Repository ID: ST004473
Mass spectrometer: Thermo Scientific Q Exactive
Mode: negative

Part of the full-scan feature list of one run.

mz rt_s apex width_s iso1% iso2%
229.080 1087 2.2e5 18 8 10
112.052 1087 1.5e5 25 - -
243.075 1087 1.2e5 20 - -
365.051 1087 1.0e5 52 - -
369.042 1087 4.2e4 20 - -
265.057 1087 4.0e5 23 - -
155.065 1087 1.1e5 6 - -
313.186 1087 9.1e4 17 - -
179.056 1087 3.9e4 26 - -
141.071 1088 4.4e5 5 - -
96.939 1088 2.7e5 12 - -
99.038 1088 5.8e4 14 - -
78.937 1088 9.3e4 11 - -
93.046 1088 7.2e4 27 - -
131.035 1088 6.8e4 11 - -
110.072 1088 4.1e4 27 - -
145.042 1089 3.0e5 2 7 -
174.101 1089 1.8e5 24 - -
146.104 1089 4.5e4 21 - -
241.086 1090 1.1e5 29 - -
337.111 1090 6.7e4 19 - -
217.058 1090 5.2e4 26 - -
147.105 1090 4.1e4 20 - -
293.063 1090 2.1e5 26 - -
146.095 1090 1.8e5 20 - -
112.052 1090 1.2e5 3 - -
375.066 1090 4.8e4 26 - -
341.192 1091 7.5e4 15 - -
257.087 1091 4.7e4 21 - -
114.056 1091 4.1e4 26 - -
98.974 1091 1.8e5 18 - -
145.042 1092 2.8e5 15 - -
112.052 1092 1.4e5 9 - -
173.032 1092 1.3e5 12 - -
96.985 1092 7.7e4 15 - -
154.941 1092 4.6e4 10 - -
140.963 1093 3.9e5 3 - -
91.030 1093 8.5e4 5 - -
156.078 1094 3.0e5 24 - -
367.047 1094 4.1e4 39 - -
271.081 1094 2.2e5 24 - -
173.178 1094 1.1e5 8 - -
140.964 1095 3.0e5 7 - -
175.108 1095 5.0e4 17 - -
97.000 1095 2.9e5 10 - -
145.154 1095 2.3e5 3 - -
95.010 1095 1.2e5 6 - -
96.985 1095 7.4e4 3 - -
131.131 1095 4.4e4 13 - -
385.016 1096 5.0e4 38 - -
96.960 1097 2.0e5 31 - -
121.031 1097 7.2e4 8 - -
140.963 1097 3.0e5 6 - -
187.128 1098 4.7e4 17 - -
96.939 1098 2.4e5 3 - -
98.974 1098 1.3e5 3 - -
131.035 1098 6.5e4 4 - -
78.936 1099 9.8e4 7 - -
155.065 1100 8.5e4 10 - -
96.985 1102 7.5e4 17 - -
145.042 1103 1.6e5 14 - -
141.071 1105 2.8e5 7 - -
98.974 1105 1.7e5 6 - -
95.010 1105 1.0e5 13 - -
78.981 1105 8.5e4 9 - -
131.035 1105 5.8e4 12 - -
96.960 1106 1.7e5 2 - -
96.960 1108 1.7e5 2 - -
91.030 1108 1.2e5 8 - -
96.939 1109 2.9e5 4 - -
78.936 1109 9.4e4 15 - -
154.940 1109 5.2e4 12 - -
96.960 1110 1.9e5 11 - -
94.951 1110 1.2e5 20 - -
141.070 1110 1.9e5 4 - -
98.974 1110 1.5e5 5 - -
145.154 1111 8.7e4 11 - -
173.177 1112 5.3e4 8 - -
121.031 1112 6.2e4 4 - -
155.065 1112 5.9e4 8 - -
173.032 1112 4.9e4 7 - -
96.960 1114 1.6e5 3 - -
95.010 1114 1.1e5 8 - -
78.981 1114 9.0e4 11 - -
94.951 1115 8.9e4 7 - -
78.937 1115 8.5e4 7 - -
141.070 1117 1.7e5 5 - -
145.042 1117 7.8e4 10 - -
145.155 1118 5.7e4 7 - -
155.065 1118 4.9e4 2 - -
96.985 1120 6.2e4 7 - -
154.940 1120 4.9e4 10 - -
96.960 1121 1.9e5 10 - -
97.000 1121 2.7e5 4 - -
95.010 1122 1.2e5 4 - -
96.960 1124 1.8e5 5 - -
91.030 1124 1.4e5 8 - -
96.985 1124 6.2e4 4 - -
122.025 1124 4.1e4 10 - -
96.999 1124 5.9e4 4 - -
140.964 1125 1.6e5 9 - -
145.042 1125 4.5e4 10 - -
145.155 1125 4.0e4 4 - -
94.951 1126 1.1e5 3 - -
78.936 1126 8.0e4 4 - -
141.071 1127 1.5e5 4 - -
155.065 1128 4.8e4 8 - -
96.939 1129 2.6e5 13 - -
96.960 1129 1.7e5 4 - -
97.000 1132 2.6e5 9 - -
91.030 1132 1.3e5 4 - -
98.974 1134 1.3e5 2 - -
